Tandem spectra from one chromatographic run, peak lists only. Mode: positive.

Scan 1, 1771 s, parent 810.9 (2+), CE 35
m/z,I [%]
736.6,100
679.8,28
680.4,27
788.1,19
1164.5,16
666.1,12
722.6,12
1165.5,10
737.5,9
1065.5,8
793.2,7
1221.6,7
727.7,5
994.4,5
1222.6,5
801.7,4

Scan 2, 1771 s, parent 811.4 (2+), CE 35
m/z,I [%]
736.7,100
680.2,48
737.5,22
788.3,18
681.0,15
722.7,14
1165.5,13
666.2,13
1164.6,10
794.1,7
789.1,7
793.2,6
994.5,5
1066.5,5
1222.7,5
1166.5,5
801.8,4
1221.6,4
1065.5,4
727.8,4

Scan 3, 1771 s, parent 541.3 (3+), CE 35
m/z,I [%]
736.8,100
491.6,14
737.4,12
509.9,11
525.9,7
680.2,5

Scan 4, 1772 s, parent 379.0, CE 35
m/z,I [%]
311.0,100
310.0,29

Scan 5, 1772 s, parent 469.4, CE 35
m/z,I [%]
451.3,100
419.8,88
233.1,76
410.6,75
293.2,61
452.6,59
423.0,55
389.5,53
289.3,44
409.3,43
380.6,42
371.3,38
305.5,32
454.3,28
385.1,23
374.3,22
277.3,22
428.3,21
213.3,20
357.5,18
434.1,17
261.1,13

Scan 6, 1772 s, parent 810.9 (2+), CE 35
m/z,I [%]
736.6,100
679.8,31
680.4,30
1164.5,15
787.8,11
722.7,11
737.5,11
1165.5,10
793.2,10
788.6,8
665.9,7
666.5,7
1065.6,7
1221.5,7
801.6,6
1222.6,5
994.5,5

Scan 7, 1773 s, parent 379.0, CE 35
m/z,I [%]
311.0,100
310.1,29

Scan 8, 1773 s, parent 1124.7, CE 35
m/z,I [%]
1066.7,100
1065.7,89
1106.7,26
1105.7,21
994.6,7
995.7,6

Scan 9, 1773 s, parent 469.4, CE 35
m/z,I [%]
451.3,100
428.0,42
181.5,34
415.2,31
425.7,30
433.5,26
446.7,23
213.2,18
356.3,17
165.5,13
437.3,13
190.1,13
438.4,13
307.5,13
410.2,11
351.3,10
377.3,10
203.4,9
371.2,9
219.4,8
353.2,8
311.4,8

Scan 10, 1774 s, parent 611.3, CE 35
m/z,I [%]
449.3,100
398.3,95
397.3,49
448.3,42
578.3,31
450.3,22
399.3,20
437.2,16
195.1,15
366.2,13
369.3,10
579.3,8
196.1,8
368.3,7
436.2,7
365.3,6
367.2,5
237.3,5
236.1,5
593.4,4

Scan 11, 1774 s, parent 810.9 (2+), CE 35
m/z,I [%]
736.6,100
680.1,60
788.1,21
1164.5,17
722.6,16
666.1,14
793.1,8
1165.5,8
737.4,8
1065.5,7
727.9,6
1221.6,6
1066.5,5
994.4,5

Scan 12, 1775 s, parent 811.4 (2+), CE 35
m/z,I [%]
736.7,100
680.2,46
737.5,32
788.6,16
680.9,13
723.0,13
1165.6,13
1164.5,11
666.2,11
787.9,8
794.0,7
1166.5,7
1065.4,7
727.8,6
1222.5,6
801.9,6
666.8,5
1066.5,4
793.3,4

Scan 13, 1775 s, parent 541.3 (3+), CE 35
m/z,I [%]
736.8,100
737.5,14
491.6,12
509.9,10
680.2,7
525.8,7

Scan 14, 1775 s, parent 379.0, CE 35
m/z,I [%]
311.0,100
310.0,30

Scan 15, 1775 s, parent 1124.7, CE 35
m/z,I [%]
1066.7,100
1065.7,37
1106.7,24
1105.8,12
995.7,5

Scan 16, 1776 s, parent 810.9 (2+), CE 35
m/z,I [%]
736.6,100
680.5,27
679.8,24
1164.5,16
722.7,12
788.6,11
666.0,10
737.5,10
787.9,10
1165.6,9
1065.5,7
1221.5,6
727.7,5

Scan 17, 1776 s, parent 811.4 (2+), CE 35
m/z,I [%]
736.9,100
680.5,49
737.5,35
788.6,22
1165.5,20
679.9,13
793.7,13
723.0,13
666.3,10
1066.5,10
1164.6,9
802.2,8
1222.7,7
1166.6,7
666.9,5
995.6,4
308.3,4

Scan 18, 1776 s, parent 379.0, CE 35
m/z,I [%]
311.1,100
310.2,38

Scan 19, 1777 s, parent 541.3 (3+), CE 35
m/z,I [%]
736.9,100
491.5,12
509.9,7
680.4,5
525.9,5

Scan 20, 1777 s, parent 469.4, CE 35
m/z,I [%]
433.1,100
451.7,73
412.2,72
355.5,49
306.8,48
225.2,40
441.3,40
314.1,39
309.2,36
437.2,34
175.2,28
438.0,25
221.0,23
341.5,23
424.2,22
284.2,16
461.3,14
161.3,13
265.5,13
448.9,11
257.6,11
434.2,10

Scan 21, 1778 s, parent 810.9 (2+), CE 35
m/z,I [%]
736.6,100
680.1,49
1164.5,20
788.6,13
737.4,13
787.9,13
722.6,13
1165.5,9
665.9,9
1065.5,8
1221.5,7
666.6,7
793.3,7
681.0,7
727.8,5
1222.6,4
994.4,4

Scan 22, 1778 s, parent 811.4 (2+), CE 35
m/z,I [%]
736.7,100
680.2,47
737.6,31
1165.5,16
680.9,14
788.5,13
723.1,13
793.5,11
666.1,11
1164.5,11
1066.6,8
801.8,7
1222.6,6
727.8,6
787.8,6
1221.5,5
1065.4,5
1166.6,4
994.5,4

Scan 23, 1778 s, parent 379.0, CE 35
m/z,I [%]
311.0,100
310.2,40

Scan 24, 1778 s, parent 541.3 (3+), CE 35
m/z,I [%]
736.8,100
491.5,14
737.5,13
525.9,10
509.8,7
680.2,6

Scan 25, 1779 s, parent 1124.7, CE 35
m/z,I [%]
1066.6,100
1065.8,33
1106.7,27
995.7,7
1105.7,5

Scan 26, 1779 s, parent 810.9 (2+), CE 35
m/z,I [%]
736.6,100
679.9,34
788.1,23
680.6,21
1164.6,19
666.1,13
737.5,9
793.2,8
1165.6,7
723.1,7
722.3,7
1065.5,7
1221.5,6
1222.7,6
727.7,5
994.5,4

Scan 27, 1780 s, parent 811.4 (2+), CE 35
m/z,I [%]
736.7,100
680.2,46
737.4,26
788.2,17
1164.5,13
1165.6,13
666.2,12
681.0,12
793.7,11
722.8,10
1221.7,6
728.1,6
1065.6,6
994.5,5
801.7,4
1222.6,4

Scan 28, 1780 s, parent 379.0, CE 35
m/z,I [%]
311.0,100
310.0,31

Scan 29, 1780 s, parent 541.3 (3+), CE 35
m/z,I [%]
736.9,100
491.4,14
509.9,9
525.9,7

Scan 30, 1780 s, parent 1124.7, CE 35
m/z,I [%]
1066.6,100
1065.7,74
1106.7,25
1105.7,19
995.7,6
994.6,6

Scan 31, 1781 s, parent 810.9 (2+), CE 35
m/z,I [%]
736.4,100
737.0,81
679.9,50
680.5,42
1164.5,34
722.7,25
788.0,24
1165.5,21
666.1,16
788.7,16
1065.5,15
1221.6,13
793.8,12
994.4,9
1222.7,8
793.0,7
801.7,7
728.2,7
1066.5,6
308.3,5

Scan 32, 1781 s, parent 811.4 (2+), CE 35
m/z,I [%]
737.1,100
680.2,53
736.5,50
788.3,24
1165.5,15
1164.6,14
680.9,14
722.8,13
666.7,11
1066.6,7
1065.6,7
1222.6,7
666.0,7
789.0,6
723.5,6
793.3,6
738.0,5
793.9,5
801.9,5
1166.6,5
1221.6,4
728.7,4

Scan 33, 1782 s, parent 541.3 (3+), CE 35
m/z,I [%]
736.9,100
491.6,12
526.0,6
509.8,5

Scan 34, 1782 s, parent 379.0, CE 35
m/z,I [%]
311.0,100
310.0,32

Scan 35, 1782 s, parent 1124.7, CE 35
m/z,I [%]
1066.7,100
1065.8,67
1106.7,26
1105.7,12
995.7,7

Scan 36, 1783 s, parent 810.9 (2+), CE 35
m/z,I [%]
736.6,100
679.8,26
680.5,23
1164.6,16
722.6,12
787.8,10
666.1,10
788.6,9
793.1,9
1165.6,8
737.5,8
1221.5,7
1065.4,6
727.7,5
794.0,4
1222.6,4

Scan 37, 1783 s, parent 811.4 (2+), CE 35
m/z,I [%]
736.7,100
680.5,28
679.8,22
737.6,20
788.3,19
666.4,14
1165.6,14
722.8,12
1164.6,11
681.1,10
789.0,7
794.1,6
1222.6,6
1065.6,6
1221.6,5
1066.5,5

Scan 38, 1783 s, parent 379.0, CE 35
m/z,I [%]
311.0,100
310.0,31

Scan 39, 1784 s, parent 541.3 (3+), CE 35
m/z,I [%]
736.8,100
737.4,15
491.6,10
509.9,9
526.0,8

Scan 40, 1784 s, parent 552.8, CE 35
m/z,I [%]
519.7,100
541.8,86
425.8,84
528.4,49
490.1,43
460.7,40
439.7,38
504.3,38
527.7,37
426.5,33
503.7,32
526.4,32
456.9,31
521.0,29
332.9,28
537.3,26
529.9,25
540.3,24
494.9,23
466.3,22
507.8,22
534.1,21

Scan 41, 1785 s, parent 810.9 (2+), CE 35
m/z,I [%]
736.3,100
737.0,91
680.1,79
788.3,33
722.7,28
1164.6,26
793.3,13
665.8,13
1221.6,13
1165.6,12
666.4,11
1065.5,10
727.9,9
681.0,9
1222.5,7
801.7,7
1066.5,6
994.5,6

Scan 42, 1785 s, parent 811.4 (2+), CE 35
m/z,I [%]
736.7,100
680.6,33
679.9,29
737.5,20
788.7,18
666.1,15
1164.5,13
1165.6,13
723.2,11
793.6,7
787.8,6
802.3,6
1222.6,6
1065.5,6
738.1,5
1066.4,5
722.4,5
1166.6,4

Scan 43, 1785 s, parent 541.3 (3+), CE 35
m/z,I [%]
736.7,100
491.6,14
737.5,9
509.7,8
680.1,5
526.0,4

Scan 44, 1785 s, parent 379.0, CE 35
m/z,I [%]
311.0,100
310.1,32

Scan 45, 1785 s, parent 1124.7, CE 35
m/z,I [%]
1066.7,100
1065.6,83
1106.7,25
1105.7,20
994.7,7
995.7,6

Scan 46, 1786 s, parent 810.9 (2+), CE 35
m/z,I [%]
736.6,100
680.1,48
788.1,22
1164.5,18
737.5,9
665.8,9
1165.5,9
722.4,9
1221.6,8
723.2,8
1065.5,7
793.1,7
666.4,6
727.6,6
680.9,5
793.9,5
1222.6,4

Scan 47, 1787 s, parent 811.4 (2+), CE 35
m/z,I [%]
736.8,100
680.2,53
737.4,34
1165.5,18
788.3,18
681.0,17
722.8,13
793.6,13
666.2,13
1164.5,11
1066.5,8
1221.6,7
789.0,7
1222.6,6
1065.4,6
723.4,5
738.1,4
995.4,4
1166.6,4
727.7,4

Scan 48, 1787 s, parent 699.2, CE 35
m/z,I [%]
347.1,100
353.1,14
260.1,9
331.1,6
314.1,4

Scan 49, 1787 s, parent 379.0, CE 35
m/z,I [%]
311.0,100
310.0,30

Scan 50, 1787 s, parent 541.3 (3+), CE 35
m/z,I [%]
737.0,100
736.3,16
510.0,11
491.5,11
680.4,9
526.1,5

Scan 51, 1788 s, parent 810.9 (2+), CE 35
m/z,I [%]
736.6,100
679.9,31
680.5,19
1164.6,18
666.0,14
787.9,11
788.5,10
737.5,9
723.1,9
1165.6,9
793.2,8
1221.6,7
722.4,7
1065.5,5
1222.6,5

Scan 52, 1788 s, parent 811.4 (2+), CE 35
m/z,I [%]
737.1,100
680.3,47
736.4,39
1165.6,17
788.3,17
681.1,16
666.5,13
793.6,13
722.8,11
1164.6,10
1222.5,8
737.9,7
789.0,7
1066.6,7
1065.8,6
728.0,5
1166.6,5
723.5,5
802.2,5
994.5,4
1221.4,4

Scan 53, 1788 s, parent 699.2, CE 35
m/z,I [%]
347.2,100
353.0,15
260.1,8
331.1,6
314.1,4

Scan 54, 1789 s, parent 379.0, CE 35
m/z,I [%]
311.0,100
310.1,33

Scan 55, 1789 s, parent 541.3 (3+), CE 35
m/z,I [%]
737.0,100
491.7,10
510.0,10
526.1,4

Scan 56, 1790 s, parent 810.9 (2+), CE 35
m/z,I [%]
736.6,100
679.9,34
680.5,22
788.1,21
1164.5,16
666.1,12
722.7,10
737.5,9
1165.5,9
793.2,8
1221.5,7
1065.5,7
727.6,6
1222.6,5
994.5,5
1066.5,4

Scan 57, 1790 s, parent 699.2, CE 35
m/z,I [%]
347.1,100
353.1,15
260.1,9
331.1,6
314.2,4

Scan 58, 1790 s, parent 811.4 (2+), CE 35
m/z,I [%]
737.1,100
680.1,56
736.3,54
788.2,27
1164.6,18
681.0,14
722.7,13
1165.5,13
666.2,13
802.0,9
1065.6,9
794.1,8
793.2,8
1221.6,7
1222.6,6
1066.6,6
789.1,6
1166.5,5
308.2,5
994.5,4
727.7,4

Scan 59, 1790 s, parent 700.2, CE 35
m/z,I [%]
347.1,100
348.1,33
353.0,16
260.1,8
332.1,5
354.1,5
331.1,5
314.1,4

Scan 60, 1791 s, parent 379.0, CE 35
m/z,I [%]
311.0,100
310.0,32

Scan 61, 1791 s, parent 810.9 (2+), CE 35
m/z,I [%]
736.4,100
680.1,84
737.0,74
788.1,26
1164.6,25
1165.5,15
793.3,14
722.3,13
723.1,12
1065.5,10
1221.6,9
666.5,9
665.8,8
727.7,8
801.7,8
1222.6,7
994.5,6
1066.5,6
308.3,6
680.9,5

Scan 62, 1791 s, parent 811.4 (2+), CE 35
m/z,I [%]
737.1,100
680.6,56
736.4,39
788.6,28
679.9,20
1165.5,20
666.4,17
722.8,16
1222.6,9
1164.5,9
728.0,8
1166.6,7
793.2,7
1066.5,7
793.9,6
995.5,5
1065.5,5
801.7,4

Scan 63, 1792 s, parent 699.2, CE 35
m/z,I [%]
347.1,100
353.1,15
260.1,7
331.1,6
314.2,5

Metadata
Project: Comparison of leaf metabolites among spinach varieties 2
